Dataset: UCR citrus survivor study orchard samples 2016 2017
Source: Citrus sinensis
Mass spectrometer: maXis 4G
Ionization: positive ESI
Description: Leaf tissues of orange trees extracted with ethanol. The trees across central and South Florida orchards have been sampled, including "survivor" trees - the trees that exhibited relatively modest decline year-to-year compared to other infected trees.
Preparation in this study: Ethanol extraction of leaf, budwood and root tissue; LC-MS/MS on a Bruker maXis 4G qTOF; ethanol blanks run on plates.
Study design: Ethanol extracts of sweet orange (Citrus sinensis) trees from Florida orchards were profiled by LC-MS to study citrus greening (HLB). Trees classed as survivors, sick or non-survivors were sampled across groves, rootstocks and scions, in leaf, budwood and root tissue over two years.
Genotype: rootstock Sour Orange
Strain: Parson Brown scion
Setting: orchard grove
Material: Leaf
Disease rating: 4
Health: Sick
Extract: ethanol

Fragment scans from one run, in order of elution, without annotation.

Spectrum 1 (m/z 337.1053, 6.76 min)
99.986: 6
101.068: 6
161.135: 5
170.962: 6
276.915: 7
286.888: 7
301.062: 7
308.902: 8
318.191: 7
325.097: 9
333.127: 6
335.093: 7
335.127: 26
337.105: 100

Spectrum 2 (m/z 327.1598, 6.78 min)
103.052: 46
181.089: 43
230.093: 43
236.045: 57
239.068: 100
240.081: 46
248.084: 43
255.063: 54
271.016: 60
271.096: 46
273.112: 48
285.109: 58
302.687: 51
308.868: 55

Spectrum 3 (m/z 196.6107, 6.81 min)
140.025: 17
143.023: 18
152.016: 16
152.061: 17
161.037: 100
170.041: 66
174.973: 45
176.098: 25
179.047: 20
182.054: 24
184.050: 28
185.051: 21
185.104: 39
193.056: 80

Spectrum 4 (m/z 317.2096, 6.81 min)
137.025: 5
149.059: 9
194.045: 11
198.958: 4
223.937: 4
229.989: 4
238.933: 4
250.857: 5
257.998: 6
259.089: 10
283.169: 5
299.201: 10
305.149: 5
317.211: 100

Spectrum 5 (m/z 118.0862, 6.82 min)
116.976: 8
117.068: 13
117.959: 8
118.086: 100
118.115: 5

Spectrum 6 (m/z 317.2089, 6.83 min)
94.071: 8
147.088: 8
149.059: 33
149.126: 13
194.049: 16
195.049: 9
229.084: 10
230.926: 9
241.941: 10
277.107: 9
278.055: 11
299.192: 31
300.037: 9
317.209: 100

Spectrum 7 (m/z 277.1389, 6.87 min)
93.069: 1
95.085: 1
118.028: 1
131.002: 4
147.034: 2
149.012: 6
156.037: 23
167.023: 3
177.010: 2
191.022: 2
203.022: 2
221.033: 2
234.953: 1
277.139: 100

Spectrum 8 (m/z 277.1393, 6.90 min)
81.070: 1
95.084: 2
100.991: 1
131.003: 5
147.031: 2
149.013: 5
156.037: 19
158.996: 1
167.025: 3
177.010: 1
217.035: 2
229.998: 2
233.032: 1
277.139: 100

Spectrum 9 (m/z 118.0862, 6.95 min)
103.018: 14
118.086: 100

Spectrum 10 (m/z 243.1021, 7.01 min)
121.101: 12
130.975: 12
131.050: 18
145.066: 18
148.061: 12
171.073: 11
173.057: 12
187.045: 18
189.059: 83
206.001: 11
209.788: 13
213.060: 20
219.084: 24
243.105: 100

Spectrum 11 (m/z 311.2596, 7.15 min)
84.957: 10
105.030: 8
123.015: 8
157.031: 12
158.039: 14
248.064: 10
251.063: 11
253.174: 10
269.073: 18
275.079: 19
276.078: 10
293.078: 10
309.209: 8
311.261: 100

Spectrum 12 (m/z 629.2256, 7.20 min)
441.188: 6
453.156: 7
467.176: 6
469.184: 11
496.171: 10
513.217: 6
541.213: 28
542.214: 14
569.202: 60
570.206: 29
571.211: 12
597.206: 8
601.225: 12
629.227: 100

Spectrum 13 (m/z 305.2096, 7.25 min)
161.039: 16
176.050: 15
233.897: 12
245.899: 14
246.900: 11
259.101: 33
260.276: 19
263.905: 10
276.916: 16
281.074: 24
287.065: 10
290.082: 24
296.041: 13
305.213: 100

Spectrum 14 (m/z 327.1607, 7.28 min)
176.109: 15
233.073: 17
239.078: 20
248.944: 15
255.065: 32
271.096: 39
281.168: 57
282.170: 18
285.106: 24
296.059: 16
297.113: 16
298.101: 20
325.229: 99
327.164: 100

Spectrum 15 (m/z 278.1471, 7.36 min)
130.999: 12
147.032: 6
149.013: 17
156.039: 33
167.017: 8
189.171: 6
198.944: 6
203.938: 7
213.926: 5
215.002: 7
229.071: 6
231.078: 6
275.084: 12
278.148: 100

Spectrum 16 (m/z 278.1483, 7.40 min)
81.074: 17
134.941: 11
148.032: 16
156.040: 30
165.021: 14
178.100: 16
191.024: 27
213.929: 13
216.966: 17
230.931: 17
231.938: 21
266.069: 13
275.085: 23
278.148: 100

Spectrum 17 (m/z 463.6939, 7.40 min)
84.045: 22
130.049: 27
257.731: 10
273.106: 10
285.100: 11
289.117: 10
335.259: 38
336.254: 10
399.177: 13
426.183: 23
442.216: 10
459.224: 26
460.227: 14
463.693: 100

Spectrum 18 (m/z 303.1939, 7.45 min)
84.939: 8
137.128: 7
173.063: 8
188.019: 8
212.923: 10
220.128: 8
244.900: 8
260.957: 7
262.925: 7
281.081: 7
290.077: 13
299.904: 8
301.156: 15
303.195: 100

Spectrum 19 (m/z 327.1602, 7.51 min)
217.058: 19
239.070: 31
251.915: 12
255.177: 13
257.077: 18
259.092: 18
276.130: 11
278.140: 12
285.114: 14
297.111: 12
311.059: 11
313.940: 12
315.174: 13
327.163: 100

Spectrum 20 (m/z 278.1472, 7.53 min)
107.085: 11
131.006: 30
143.007: 12
149.015: 22
156.040: 30
175.036: 12
185.092: 24
194.916: 11
198.077: 16
257.068: 12
259.126: 12
259.965: 16
266.077: 18
278.146: 100

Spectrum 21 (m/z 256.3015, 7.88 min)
175.080: 28
189.003: 20
189.057: 23
193.045: 19
202.022: 29
205.050: 20
213.889: 20
217.025: 20
217.048: 27
217.087: 21
229.053: 47
232.935: 25
252.951: 68
256.304: 100

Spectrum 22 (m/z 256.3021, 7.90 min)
161.059: 37
177.057: 20
205.046: 30
215.033: 23
221.959: 18
223.030: 24
227.071: 47
229.048: 100
234.945: 30
235.943: 20
244.071: 31
252.951: 50
253.948: 21
256.300: 68

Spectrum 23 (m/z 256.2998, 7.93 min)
152.163: 20
161.061: 19
188.046: 27
189.056: 41
202.029: 29
205.044: 25
210.894: 20
217.053: 57
221.064: 19
227.078: 29
229.052: 56
234.937: 27
252.951: 58
256.299: 100

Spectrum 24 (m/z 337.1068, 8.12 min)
99.987: 15
134.016: 12
137.128: 11
154.967: 11
161.133: 14
164.156: 13
258.996: 14
264.895: 12
277.167: 16
295.096: 16
312.928: 11
330.067: 12
335.251: 12
337.105: 100

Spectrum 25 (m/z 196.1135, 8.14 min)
109.098: 12
121.101: 23
133.044: 13
143.019: 18
149.013: 65
152.036: 15
156.967: 13
161.035: 35
170.043: 100
170.070: 12
172.069: 16
174.976: 39
184.059: 13
191.053: 13

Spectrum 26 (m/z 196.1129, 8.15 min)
79.057: 31
108.041: 38
131.001: 40
149.011: 73
152.037: 48
161.040: 49
162.111: 29
170.045: 100
172.032: 65
175.045: 28
179.052: 73
184.051: 34
193.059: 30
196.116: 100

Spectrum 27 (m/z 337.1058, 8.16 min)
79.046: 8
214.130: 8
221.037: 7
254.949: 8
284.909: 7
287.080: 9
288.992: 8
290.877: 11
305.065: 10
308.896: 7
312.911: 7
326.958: 9
335.259: 14
337.107: 100

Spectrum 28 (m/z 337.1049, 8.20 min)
173.103: 8
203.069: 9
206.953: 8
244.063: 10
280.046: 7
295.925: 10
307.911: 10
308.912: 13
312.103: 10
312.939: 11
315.906: 11
326.921: 10
335.242: 8
337.104: 100

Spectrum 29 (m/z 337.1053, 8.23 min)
96.091: 10
118.066: 9
151.096: 10
153.956: 9
196.121: 13
243.064: 8
258.979: 10
259.098: 10
272.884: 12
291.198: 22
292.199: 9
305.062: 10
307.197: 9
337.108: 100

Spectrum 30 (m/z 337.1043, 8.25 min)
83.085: 12
107.048: 16
120.060: 14
135.086: 12
143.106: 14
163.997: 13
202.915: 13
273.191: 14
276.347: 13
276.890: 13
291.190: 23
295.227: 13
306.125: 15
337.107: 100

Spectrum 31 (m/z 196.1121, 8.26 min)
98.973: 29
121.097: 20
130.996: 30
149.013: 36
152.035: 24
156.973: 33
161.036: 78
167.022: 25
170.043: 100
174.974: 68
179.046: 36
184.051: 22
193.056: 46
196.114: 35

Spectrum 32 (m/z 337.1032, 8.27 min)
107.086: 15
125.136: 10
203.127: 9
235.149: 10
259.093: 12
286.883: 9
291.190: 8
308.912: 11
310.145: 11
316.218: 9
335.016: 9
335.130: 8
335.259: 10
337.107: 100

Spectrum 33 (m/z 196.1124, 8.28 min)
116.966: 18
121.101: 15
131.002: 13
149.014: 43
156.965: 17
161.034: 46
167.024: 33
170.043: 44
174.973: 81
176.098: 13
179.046: 15
182.055: 28
193.057: 59
196.113: 100

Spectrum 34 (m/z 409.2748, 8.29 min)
119.085: 13
151.078: 21
165.092: 16
183.118: 15
331.182: 12
334.856: 11
366.067: 12
367.779: 16
368.879: 24
381.356: 12
384.855: 12
388.911: 16
404.870: 10
409.276: 100

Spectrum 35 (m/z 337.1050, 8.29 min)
107.050: 9
118.922: 9
151.096: 9
163.151: 12
173.906: 11
182.995: 8
280.064: 11
283.933: 9
286.104: 9
293.128: 9
308.905: 19
310.899: 12
330.918: 9
337.102: 100

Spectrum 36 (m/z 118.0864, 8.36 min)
75.053: 11
94.008: 7
118.088: 100

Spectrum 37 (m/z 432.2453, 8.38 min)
109.103: 8
119.088: 9
223.028: 9
251.103: 9
317.174: 10
335.187: 13
349.164: 18
349.189: 14
351.418: 9
367.180: 26
385.185: 12
386.199: 11
388.893: 9
432.245: 100

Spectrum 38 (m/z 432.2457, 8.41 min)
97.027: 17
109.101: 17
158.975: 13
243.094: 25
285.865: 16
299.250: 15
328.849: 20
335.194: 24
385.204: 21
417.019: 14
421.225: 23
429.326: 23
430.320: 29
432.250: 100

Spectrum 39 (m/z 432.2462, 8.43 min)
123.119: 15
145.048: 12
189.053: 13
229.081: 19
280.104: 14
293.129: 22
295.134: 16
337.849: 14
366.960: 14
381.827: 15
421.725: 13
429.322: 75
430.322: 45
432.241: 100

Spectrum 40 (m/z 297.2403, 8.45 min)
119.089: 14
144.902: 17
225.073: 11
230.941: 13
232.932: 22
236.953: 12
243.091: 12
248.948: 11
250.937: 30
267.131: 16
274.091: 13
283.075: 15
291.932: 14
297.239: 100

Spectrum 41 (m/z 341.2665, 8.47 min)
95.081: 8
117.989: 6
135.121: 6
151.114: 6
161.003: 9
189.166: 6
260.919: 6
275.878: 6
299.093: 6
313.062: 7
325.987: 6
331.107: 7
336.937: 7
341.267: 100

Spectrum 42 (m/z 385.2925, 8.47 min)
121.100: 11
217.074: 11
264.038: 11
280.063: 11
310.920: 13
323.225: 13
329.896: 11
332.912: 15
339.035: 16
340.090: 12
348.373: 11
372.112: 10
381.139: 12
385.295: 100

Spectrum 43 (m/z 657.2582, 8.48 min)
441.192: 8
442.196: 8
467.173: 8
468.180: 7
469.182: 10
496.177: 7
497.177: 6
569.235: 18
570.240: 17
597.235: 74
598.238: 30
599.234: 15
654.290: 7
657.258: 100

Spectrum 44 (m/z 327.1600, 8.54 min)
156.040: 10
186.220: 13
212.898: 10
222.887: 11
239.073: 10
255.059: 12
266.143: 13
269.119: 10
271.096: 22
272.100: 13
283.099: 10
285.045: 10
297.112: 14
327.163: 100

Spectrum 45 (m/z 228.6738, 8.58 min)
115.054: 17
147.048: 12
154.116: 34
158.964: 17
159.041: 22
171.048: 17
173.068: 15
175.040: 100
183.083: 15
187.039: 43
204.975: 14
207.145: 62
213.061: 18
214.059: 22

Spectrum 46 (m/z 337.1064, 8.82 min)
81.051: 8
111.044: 9
129.067: 12
234.884: 15
242.008: 7
248.949: 20
296.924: 9
297.905: 15
308.671: 9
312.935: 9
329.231: 9
332.393: 11
335.179: 11
337.108: 100

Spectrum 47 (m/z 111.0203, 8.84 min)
79.019: 30
84.996: 22
87.004: 79
88.022: 40
96.007: 88
97.012: 100
97.028: 65
106.013: 17

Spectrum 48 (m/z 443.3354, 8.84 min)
85.059: 3
189.058: 4
199.050: 4
224.144: 4
315.290: 4
319.874: 5
336.887: 3
368.659: 3
378.049: 4
400.873: 4
403.189: 14
404.195: 8
407.390: 6
443.336: 100

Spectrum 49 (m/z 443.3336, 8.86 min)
137.135: 3
175.112: 3
188.118: 3
229.086: 3
275.986: 3
283.816: 3
325.401: 5
330.118: 3
394.827: 3
395.216: 3
403.191: 19
404.186: 4
418.262: 3
443.336: 100

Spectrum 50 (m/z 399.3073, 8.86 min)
198.087: 4
229.086: 5
245.051: 4
247.749: 5
253.077: 4
257.847: 4
299.899: 4
337.398: 4
352.224: 4
356.986: 5
366.873: 4
368.875: 7
392.745: 4
399.309: 100

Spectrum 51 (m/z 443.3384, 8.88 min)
195.056: 6
235.935: 9
264.179: 6
325.213: 8
331.399: 6
372.183: 7
386.681: 9
395.838: 6
403.183: 26
403.838: 9
410.852: 6
419.080: 6
441.248: 6
443.337: 100

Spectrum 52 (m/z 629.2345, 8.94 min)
205.052: 9
403.210: 14
435.971: 9
494.783: 9
525.230: 14
526.226: 10
553.222: 84
554.222: 32
557.187: 13
585.195: 13
586.180: 9
597.202: 9
607.258: 25
629.237: 100

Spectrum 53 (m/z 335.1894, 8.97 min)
85.914: 58
213.019: 39
225.050: 100
243.048: 73
244.018: 37
265.130: 39
278.123: 45
290.087: 39
315.086: 81
317.181: 55
325.111: 43
333.158: 82
333.284: 36
335.194: 69

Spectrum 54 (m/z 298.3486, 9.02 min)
97.101: 11
137.132: 11
145.077: 11
175.039: 11
189.074: 12
196.907: 12
249.163: 10
250.953: 15
252.866: 12
260.917: 12
263.096: 12
276.932: 17
282.081: 10
298.350: 100

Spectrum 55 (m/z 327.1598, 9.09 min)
95.088: 13
111.118: 12
224.077: 9
239.070: 19
248.983: 18
258.130: 10
258.914: 9
267.097: 9
271.095: 36
285.115: 12
294.920: 11
295.225: 12
297.137: 10
327.163: 100

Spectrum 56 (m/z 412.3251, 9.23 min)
121.065: 15
152.109: 28
152.942: 16
215.933: 24
245.869: 13
302.927: 15
315.029: 13
318.906: 15
331.219: 15
379.205: 13
382.864: 14
388.842: 15
410.302: 25
412.322: 100

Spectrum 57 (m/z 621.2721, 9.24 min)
259.102: 3
433.202: 10
445.200: 4
446.210: 5
447.216: 5
448.221: 6
475.202: 6
519.230: 5
521.258: 13
547.238: 14
548.245: 5
549.235: 8
593.275: 8
621.273: 100

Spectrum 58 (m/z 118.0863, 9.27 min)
85.945: 9
118.086: 100

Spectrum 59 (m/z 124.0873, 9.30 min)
118.000: 5
124.088: 100

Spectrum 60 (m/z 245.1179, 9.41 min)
122.065: 26
131.043: 35
189.054: 100
193.007: 18
200.944: 19
202.064: 23
210.071: 43
212.131: 19
213.095: 44
213.148: 19
219.163: 23
221.147: 31
224.057: 24
230.926: 26

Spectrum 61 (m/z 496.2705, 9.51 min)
97.029: 10
177.009: 11
245.940: 9
333.178: 15
335.185: 13
349.166: 12
351.173: 8
451.847: 9
454.736: 10
487.221: 15
487.264: 100
487.765: 45
488.264: 25
496.269: 11

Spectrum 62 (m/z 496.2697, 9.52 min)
85.033: 13
91.039: 20
143.085: 17
229.091: 13
251.075: 14
315.163: 37
317.189: 15
318.180: 12
333.178: 38
397.874: 15
417.737: 14
487.269: 100
487.765: 56
488.264: 31

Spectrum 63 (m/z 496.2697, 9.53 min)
193.132: 9
315.163: 17
317.179: 24
333.176: 15
335.191: 27
349.183: 9
351.183: 13
353.080: 9
357.248: 10
479.407: 9
487.264: 100
487.772: 54
488.272: 26
496.266: 28

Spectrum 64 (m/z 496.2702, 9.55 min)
115.970: 8
117.069: 8
217.193: 8
241.014: 9
293.053: 9
333.172: 16
335.188: 26
363.145: 10
461.361: 9
487.261: 100
487.729: 8
487.766: 41
488.273: 26
496.267: 16

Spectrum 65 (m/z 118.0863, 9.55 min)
96.995: 9
118.085: 100

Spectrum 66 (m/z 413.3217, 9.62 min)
86.096: 10
135.118: 10
165.130: 9
258.099: 10
271.102: 13
307.979: 9
308.871: 10
339.018: 10
362.728: 12
375.951: 12
380.104: 10
382.954: 9
388.900: 11
413.320: 100

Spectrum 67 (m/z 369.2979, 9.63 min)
112.042: 6
128.955: 5
203.103: 6
212.085: 5
243.070: 6
243.945: 9
256.086: 5
301.040: 6
308.100: 7
318.391: 6
335.988: 5
338.011: 7
346.168: 5
369.300: 100

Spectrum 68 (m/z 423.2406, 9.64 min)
109.099: 12
123.116: 12
183.042: 13
185.937: 13
227.180: 12
284.129: 22
331.159: 13
336.199: 28
349.192: 26
382.174: 17
395.859: 12
403.355: 12
417.041: 14
423.242: 100

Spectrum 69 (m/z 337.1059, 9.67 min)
91.051: 10
248.942: 11
269.143: 10
279.078: 12
290.888: 13
293.115: 9
307.911: 10
308.910: 15
309.907: 8
313.193: 8
325.206: 12
325.893: 11
334.236: 16
337.104: 100

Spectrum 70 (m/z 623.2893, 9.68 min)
245.940: 7
254.928: 6
298.354: 7
366.882: 7
461.201: 8
476.225: 15
508.252: 7
519.810: 9
525.769: 6
527.802: 7
533.283: 8
559.232: 10
605.268: 10
623.288: 100

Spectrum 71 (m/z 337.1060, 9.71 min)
84.964: 15
122.873: 11
151.095: 8
157.103: 13
183.096: 10
239.140: 14
252.908: 10
252.945: 9
269.160: 10
302.258: 10
312.928: 14
317.085: 11
332.684: 14
337.103: 100

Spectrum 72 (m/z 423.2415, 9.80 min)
149.132: 12
199.069: 17
247.111: 11
269.111: 17
272.105: 12
285.104: 25
335.195: 14
349.172: 17
364.836: 12
367.179: 19
382.188: 16
397.109: 12
415.134: 12
423.239: 100

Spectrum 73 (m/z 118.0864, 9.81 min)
103.955: 5
118.086: 100

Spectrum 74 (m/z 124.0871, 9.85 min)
115.965: 3
124.088: 100

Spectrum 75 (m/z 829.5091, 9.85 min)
213.965: 4
243.078: 4
335.263: 7
336.253: 4
380.895: 4
408.927: 4
413.228: 5
519.288: 4
543.218: 5
551.289: 8
553.305: 5
555.145: 5
825.964: 5
829.509: 100

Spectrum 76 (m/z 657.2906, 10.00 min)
337.025: 15
410.264: 16
413.186: 34
414.182: 19
581.246: 33
583.252: 19
611.252: 15
636.280: 14
637.303: 50
638.312: 20
639.305: 12
653.386: 15
654.390: 100
655.390: 30

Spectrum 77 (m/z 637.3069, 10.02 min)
124.089: 9
147.115: 10
163.022: 13
175.013: 14
260.989: 12
295.112: 9
337.025: 13
391.158: 12
393.086: 11
525.175: 33
581.243: 35
582.249: 27
635.285: 10
637.310: 100

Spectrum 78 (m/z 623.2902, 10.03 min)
461.198: 5
475.217: 5
477.228: 9
478.244: 5
486.217: 7
532.247: 7
550.256: 5
551.263: 5
559.236: 9
560.223: 6
605.272: 11
606.280: 6
621.302: 5
623.289: 100

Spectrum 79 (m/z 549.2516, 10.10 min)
331.223: 4
391.198: 2
447.191: 4
461.194: 10
462.196: 3
475.211: 3
476.216: 10
488.227: 3
493.264: 4
503.241: 10
504.248: 5
521.255: 12
522.251: 4
549.248: 100

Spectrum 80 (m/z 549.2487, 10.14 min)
94.081: 10
247.136: 9
313.207: 9
447.177: 13
447.222: 9
476.209: 18
519.009: 8
527.947: 9
527.987: 9
528.996: 8
537.017: 8
538.003: 11
547.377: 9
549.248: 100

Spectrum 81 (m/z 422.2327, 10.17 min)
91.052: 18
110.976: 14
177.011: 14
185.049: 13
229.081: 13
246.860: 13
263.240: 15
264.131: 17
331.224: 17
337.189: 15
365.162: 28
387.010: 18
391.459: 13
422.235: 100

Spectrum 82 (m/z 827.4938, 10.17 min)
243.084: 4
259.036: 4
365.232: 5
485.432: 4
508.053: 4
519.291: 10
520.295: 4
528.234: 4
549.264: 7
627.461: 4
760.328: 4
824.956: 4
825.972: 8
827.489: 100

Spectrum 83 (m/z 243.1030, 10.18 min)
131.048: 34
145.073: 34
159.047: 45
166.171: 39
173.060: 100
188.069: 32
189.052: 99
197.096: 57
199.045: 57
201.051: 74
204.940: 46
214.060: 59
235.092: 34
243.105: 75

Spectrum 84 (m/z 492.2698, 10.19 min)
177.029: 33
239.833: 43
243.086: 38
250.096: 40
283.067: 38
301.100: 33
364.145: 63
364.259: 35
365.157: 100
366.160: 52
450.677: 40
457.387: 36
473.330: 37
490.308: 46

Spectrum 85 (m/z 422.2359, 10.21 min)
137.134: 15
145.050: 19
153.099: 13
215.178: 21
250.066: 15
297.099: 15
308.900: 14
317.179: 15
332.218: 13
351.855: 19
365.161: 40
366.254: 13
381.700: 17
422.230: 100

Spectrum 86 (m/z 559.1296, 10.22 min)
175.037: 7
187.032: 7
220.077: 7
364.826: 6
373.095: 13
427.172: 7
458.247: 8
486.171: 7
501.307: 7
515.200: 7
515.800: 7
538.727: 8
557.261: 9
559.128: 100

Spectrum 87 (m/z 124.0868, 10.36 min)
84.956: 3
102.972: 4
108.070: 4
116.970: 5
124.085: 100

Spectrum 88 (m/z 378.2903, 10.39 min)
85.103: 5
112.026: 4
131.004: 12
149.014: 5
223.050: 8
267.270: 13
341.239: 17
341.305: 19
342.235: 4
359.197: 4
359.248: 20
359.315: 7
360.254: 5
378.292: 100

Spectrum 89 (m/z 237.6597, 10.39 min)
95.071: 8
95.088: 9
116.984: 9
131.005: 30
136.089: 11
149.017: 32
177.141: 11
187.000: 9
193.987: 12
209.143: 11
217.147: 100
220.851: 13
226.151: 88
227.153: 11

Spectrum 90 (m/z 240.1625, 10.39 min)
95.085: 16
112.992: 7
113.133: 8
116.985: 8
123.116: 18
131.000: 36
134.997: 7
149.012: 78
167.025: 37
169.032: 9
217.146: 49
218.150: 12
226.151: 100
235.131: 7

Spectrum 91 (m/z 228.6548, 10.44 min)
115.964: 29
131.049: 35
145.065: 29
148.977: 25
158.972: 29
163.042: 25
173.036: 29
175.038: 75
183.094: 28
185.066: 27
187.037: 96
187.073: 29
213.056: 100
214.049: 25
